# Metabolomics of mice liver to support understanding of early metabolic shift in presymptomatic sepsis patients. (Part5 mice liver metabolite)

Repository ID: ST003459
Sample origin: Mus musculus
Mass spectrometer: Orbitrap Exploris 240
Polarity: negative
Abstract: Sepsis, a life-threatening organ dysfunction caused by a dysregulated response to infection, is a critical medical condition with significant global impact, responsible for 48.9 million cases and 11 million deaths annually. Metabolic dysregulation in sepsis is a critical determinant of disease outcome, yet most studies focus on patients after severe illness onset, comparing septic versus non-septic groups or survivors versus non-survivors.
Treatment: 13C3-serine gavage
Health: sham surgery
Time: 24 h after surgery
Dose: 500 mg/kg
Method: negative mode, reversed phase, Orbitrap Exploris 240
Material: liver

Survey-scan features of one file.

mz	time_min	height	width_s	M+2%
447.093	9.25	3.8e4	3	-
476.088	9.25	3.7e4	3	-
709.991	9.26	1.9e5	3	22
421.079	9.26	1.6e5	4	-
373.204	9.26	1.4e5	3	-
480.103	9.26	1.1e5	3	-
520.162	9.26	8.2e4	5	-
431.107	9.26	7.8e4	4	-
423.075	9.26	7.0e4	3	-
490.132	9.26	5.6e4	3	-
564.060	9.26	5.2e4	3	-
461.178	9.26	4.6e4	3	-
402.066	9.26	4.4e4	4	-
669.749	9.26	3.7e4	18	-
417.848	9.26	3.7e4	7	-
510.133	9.27	1.1e5	5	-
418.130	9.27	1.1e5	4	-
699.962	9.27	1.1e5	3	-
470.074	9.27	5.9e4	3	-
452.923	9.27	5.6e4	19	-
624.707	9.28	5.0e4	93	-
619.289	9.28	3.7e4	3	-
257.919	9.29	3.9e4	10	-
250.145	9.30	8.9e4	3	-
371.292	9.32	7.5e4	3	-
227.902	9.33	3.8e4	7	-
171.947	9.35	4.4e4	21	-
738.767	9.36	3.9e4	28	-
384.861	9.37	6.9e4	35	-
210.867	9.37	6.1e4	126	-
199.887	9.37	4.8e4	95	-
455.188	9.37	3.8e4	5	-
654.806	9.38	4.4e4	22	-
544.819	9.39	4.7e4	20	-
495.195	9.39	4.3e4	7	-
531.187	9.39	4.0e4	6	-
794.085	9.40	9.5e4	11	-
429.154	9.40	5.3e4	3	-
507.170	9.40	5.3e4	5	-
604.793	9.40	4.3e4	14	-
